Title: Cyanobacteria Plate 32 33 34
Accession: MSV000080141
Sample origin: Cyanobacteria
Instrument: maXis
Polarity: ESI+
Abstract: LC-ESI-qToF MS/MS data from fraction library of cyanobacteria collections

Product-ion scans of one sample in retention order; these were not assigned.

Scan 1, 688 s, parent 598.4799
msms = {151.0362: 11, 179.1040: 10, 204.1233: 18, 207.0997: 33, 207.1229: 11, 209.1524: 14, 225.1109: 11, 459.3101: 9, 477.3938: 51, 478.3872: 9, 557.4492: 24, 563.4504: 12, 596.5468: 15, 598.4805: 100}

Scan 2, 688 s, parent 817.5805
msms = {173.1203: 1, 233.1858: 1, 281.2466: 5, 282.2506: 4, 283.2566: 1, 491.3233: 2, 563.3752: 2, 607.4026: 2, 651.4233: 1, 813.6266: 5, 814.6317: 4, 815.5581: 2, 815.8046: 3, 817.5806: 100}

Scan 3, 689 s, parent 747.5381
msms = {117.0886: 3, 157.1015: 2, 255.2316: 6, 256.2361: 5, 495.2947: 4, 548.3513: 2, 563.3848: 4, 637.4155: 3, 709.4557: 2, 743.5795: 5, 744.5461: 3, 744.5677: 4, 745.5647: 7, 747.5375: 100}

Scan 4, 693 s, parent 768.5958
msms = {147.0774: 6, 173.1212: 6, 233.1887: 6, 278.2195: 6, 281.2478: 100, 282.2487: 29, 491.3139: 5, 505.3337: 6, 563.3787: 5, 591.3959: 7, 621.4245: 5, 679.4531: 6, 738.5099: 6, 768.6002: 87}

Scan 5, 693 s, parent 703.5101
msms = {233.1757: 4, 255.2326: 6, 256.2319: 6, 431.2780: 5, 447.2650: 4, 686.4761: 3, 699.4119: 4, 699.5393: 5, 700.4249: 7, 700.5174: 4, 700.5649: 5, 701.4194: 7, 701.5320: 9, 703.5110: 100}

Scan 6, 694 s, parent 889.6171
msms = {115.0746: 12, 143.1068: 13, 173.1166: 20, 175.1329: 18, 473.3027: 13, 491.3167: 13, 549.3645: 12, 563.3751: 15, 665.4415: 15, 723.4768: 23, 781.5251: 15, 886.5608: 13, 887.5728: 100, 887.7662: 12}

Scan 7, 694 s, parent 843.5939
msms = {307.2619: 9, 447.2934: 5, 563.3727: 6, 665.4520: 5, 723.4899: 5, 839.5659: 5, 839.6360: 8, 840.6410: 6, 841.0641: 8, 841.3163: 11, 841.5703: 25, 841.8177: 12, 842.0814: 7, 843.5936: 100}

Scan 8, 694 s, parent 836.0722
msms = {117.0905: 6, 161.1134: 6, 165.0906: 6, 186.1241: 6, 233.1856: 11, 277.2168: 8, 307.2623: 100, 308.2648: 17, 563.3746: 9, 607.4039: 10, 621.4155: 5, 665.4399: 6, 723.4858: 5, 833.5540: 6}

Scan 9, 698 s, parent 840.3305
msms = {115.0755: 15, 117.0911: 21, 175.1333: 15, 307.2636: 100, 308.2652: 24, 447.2941: 19, 505.3360: 16, 549.3602: 15, 563.3751: 15, 665.4405: 19, 679.4537: 16, 723.4850: 20, 838.6370: 80, 840.3325: 37}

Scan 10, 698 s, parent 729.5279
msms = {115.0741: 3, 175.1298: 3, 288.1885: 3, 488.8060: 3, 511.3283: 3, 576.3782: 3, 607.4170: 4, 685.4360: 100, 686.4398: 72, 687.4391: 28, 688.4474: 6, 726.5409: 3, 727.5143: 7, 729.5283: 62}

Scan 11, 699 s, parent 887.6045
msms = {103.0751: 100, 117.0908: 86, 161.1166: 61, 175.1321: 64, 219.1590: 94, 504.3293: 59, 549.3635: 71, 607.4044: 65, 709.4752: 68, 723.4857: 55, 767.5170: 64, 787.5287: 59, 883.5989: 84, 885.5468: 56}

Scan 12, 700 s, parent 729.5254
msms = {103.0761: 2, 175.1338: 2, 395.2561: 2, 447.2865: 2, 554.8568: 2, 607.3972: 3, 685.4338: 100, 686.4377: 55, 687.4380: 19, 725.5326: 5, 726.5378: 3, 727.5077: 5, 728.0150: 3, 729.5312: 24}
